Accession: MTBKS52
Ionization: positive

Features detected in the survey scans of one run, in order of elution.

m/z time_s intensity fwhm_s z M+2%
471.317 917 6.6e1 7 1 -
574.513 917 4.7e1 7 - -
650.648 917 4.0e1 10 - -
611.613 917 3.1e1 5 - -
480.447 917 3.1e1 4 - -
456.434 917 2.2e1 5 - -
308.287 917 1.8e1 4 - -
113.515 917 1.6e1 4 - -
243.878 918 4.6e1 5 - -
635.611 918 3.6e1 4 - -
600.541 918 3.5e1 3 - -
589.230 918 2.2e1 3 - -
495.462 918 2.1e1 3 - -
493.446 918 2.0e1 2 - -
338.336 918 1.6e1 3 - -
494.807 918 1.6e1 5 - -
506.453 918 4.8e1 7 - -
572.515 918 4.1e1 4 - -
595.578 918 3.5e1 5 - -
621.604 918 3.2e1 4 - -
663.644 918 3.2e1 6 - -
575.529 918 2.4e1 7 - -
453.770 918 2.2e1 5 - -
675.647 918 2.0e1 2 - -
568.563 919 4.9e1 6 - -
138.974 919 3.5e1 11 - -
544.487 919 3.3e1 5 - -
659.600 919 2.1e1 6 - -
498.485 919 4.7e1 6 - -
313.261 919 4.3e1 4 - -
700.655 919 2.6e1 8 - -
618.582 920 5.8e1 8 - -
371.094 920 4.2e1 3 - -
165.987 920 4.1e1 26 - -
567.555 920 3.8e1 11 - -
605.559 920 3.2e1 4 - -
528.539 920 2.1e1 5 - -
554.552 920 6.1e1 5 - -
496.471 920 5.8e1 11 - -
512.509 920 5.5e1 6 - -
186.976 920 5.1e1 5 - -
563.111 920 1.9e1 3 - -
546.486 921 5.9e1 5 - -
243.884 921 5.8e1 5 - -
596.584 921 5.3e1 7 - -
551.519 921 3.7e1 8 - -
270.275 921 3.1e1 2 - -
688.657 921 2.9e1 5 - -
631.586 921 2.3e1 4 - -
144.979 921 6.4e1 23 - -
662.643 921 5.0e1 15 - -
498.495 921 4.4e1 5 - -
647.610 921 4.0e1 6 - -
540.528 922 7.5e1 7 - -
561.505 922 3.7e1 15 - -
535.491 922 3.3e1 4 - -
609.593 922 3.1e1 4 - -
507.462 922 2.3e1 4 - -
513.491 922 2.1e1 4 - -
481.445 922 1.7e1 7 - -
622.613 922 7.0e1 6 - -
595.583 922 3.9e1 5 - -
518.451 922 3.3e1 5 - -
492.449 922 3.0e1 5 - -
570.575 922 2.8e1 4 - -
663.633 922 2.3e1 5 - -
450.379 922 1.9e1 6 - -
701.666 922 1.8e1 6 - -
442.423 922 1.5e1 3 - -
588.536 923 5.9e1 13 - -
100.009 923 5.8e1 31 - -
427.289 923 5.4e1 10 - -
572.502 923 4.7e1 5 - -
515.342 923 3.6e1 3 - -
603.538 923 3.0e1 4 - -
629.575 923 2.1e1 4 - -
667.674 923 1.9e1 5 - -
548.507 923 7.2e1 17 1 -
243.879 923 4.8e1 2 - -
525.508 923 3.6e1 7 - -
544.472 923 3.5e1 2 - -
542.549 923 2.9e1 9 - -
556.469 923 2.2e1 4 - -
526.525 924 6.3e1 6 - -
692.676 924 3.4e1 5 - -
527.513 924 2.3e1 5 - -
117.956 924 1.5e1 9 - -
484.473 924 3.8e1 5 - -
674.645 924 3.7e1 4 - -
143.065 924 2.9e1 5 - -
661.626 924 2.5e1 6 - -
524.505 925 8.3e1 12 - -
606.586 925 7.7e1 9 - -
549.500 925 3.4e1 3 - -
507.450 925 2.6e1 5 - -
505.248 925 2.5e1 5 - -
716.679 925 2.4e1 7 - -
533.464 925 2.3e1 4 - -
103.953 925 2.1e1 7 - -
734.712 925 1.7e1 4 - -
673.607 925 2.8e1 8 - -
698.637 925 2.3e1 4 - -
453.776 925 2.1e1 5 - -
456.448 925 2.0e1 10 - -
182.962 926 6.1e1 7 - -
579.550 926 5.0e1 10 - -
652.653 926 3.6e1 6 - -
678.674 926 3.2e1 4 - -
535.480 926 3.0e1 8 - -
565.545 926 4.5e1 5 - -
628.562 926 4.3e1 4 - -
660.635 926 4.2e1 3 - -
672.619 926 4.1e1 8 - -
605.572 926 3.9e1 4 - -
597.602 926 3.2e1 3 - -
670.607 926 2.3e1 8 - -
714.676 926 2.0e1 4 - -
519.461 926 2.0e1 5 - -
671.600 926 2.0e1 5 - -
599.504 926 1.9e1 10 - -
476.407 926 1.5e1 6 - -
636.619 927 7.0e1 5 - -
633.600 927 3.3e1 3 - -
656.602 927 3.1e1 5 - -
541.534 927 2.8e1 8 - -
369.286 927 2.7e1 8 - -
490.432 927 1.9e1 8 - -
620.600 927 7.6e1 6 - -
568.555 927 6.0e1 6 - -
559.485 927 2.6e1 4 - -
624.629 928 5.5e1 5 - -
589.538 928 3.5e1 8 - -
182.957 928 5.8e1 6 - -
498.487 928 5.5e1 8 - -
553.540 928 4.4e1 7 - -
704.683 928 2.9e1 5 - -
453.770 928 2.2e1 3 - -
641.555 928 1.8e1 4 - -
760.743 928 1.8e1 6 - -
671.612 928 1.6e1 5 - -
608.600 929 8.2e1 13 - -
157.077 929 5.9e1 9 - -
569.550 929 2.9e1 4 - -
486.492 929 2.1e1 8 - -
510.488 929 8.0e1 25 - -
520.471 929 6.6e1 22 - -
482.454 929 5.4e1 17 - -
186.977 929 4.4e1 9 - -
518.456 929 3.7e1 4 - -
575.526 929 3.6e1 5 - -
117.960 929 1.7e1 3 - -
548.506 930 8.1e1 4 - -
512.504 930 6.9e1 12 - -
616.564 930 6.4e1 7 - -
582.577 930 6.2e1 6 - -
532.475 930 5.4e1 8 - -
690.661 930 4.2e1 8 - -
572.509 930 4.2e1 10 - -
591.559 930 4.1e1 5 - -
644.593 930 4.0e1 2 - -
670.628 930 3.2e1 4 - -
684.626 930 3.1e1 5 - -
143.068 930 3.0e1 5 - -
483.464 930 1.8e1 14 - -
531.372 930 1.5e1 3 - -
522.489 931 8.4e1 10 - -
586.523 931 4.6e1 5 1 -
551.518 931 4.4e1 5 - -
664.650 931 4.2e1 11 - -
243.882 931 3.8e1 13 - -
470.461 931 3.3e1 6 - -
480.435 931 3.2e1 4 - -
615.543 931 2.7e1 11 - -
505.236 931 1.8e1 4 - -
534.486 931 8.3e1 13 - -
602.544 931 6.3e1 4 - -
553.530 931 4.7e1 6 - -
672.627 931 4.4e1 5 - -
633.609 931 3.6e1 3 - -
656.589 931 3.6e1 10 - -
692.675 931 3.0e1 6 - -
615.560 931 2.5e1 5 - -
136.019 931 1.6e1 6 - -
526.521 932 7.0e1 9 - -
638.625 932 5.5e1 4 - -
652.665 932 4.4e1 4 - -
563.519 932 4.2e1 7 - -
223.984 932 4.1e1 11 - -
659.607 932 2.9e1 7 - -
471.242 932 2.8e1 6 - -
117.957 932 1.5e1 4 - -
604.563 932 8.0e1 14 - -
334.304 932 7.5e1 4 - -
567.542 932 5.3e1 6 - -
621.598 932 4.3e1 14 - -
597.603 932 3.5e1 11 - -
480.444 932 3.4e1 9 - -
138.977 932 3.3e1 3 - -
698.647 932 2.3e1 3 - -
643.581 932 2.2e1 4 - -
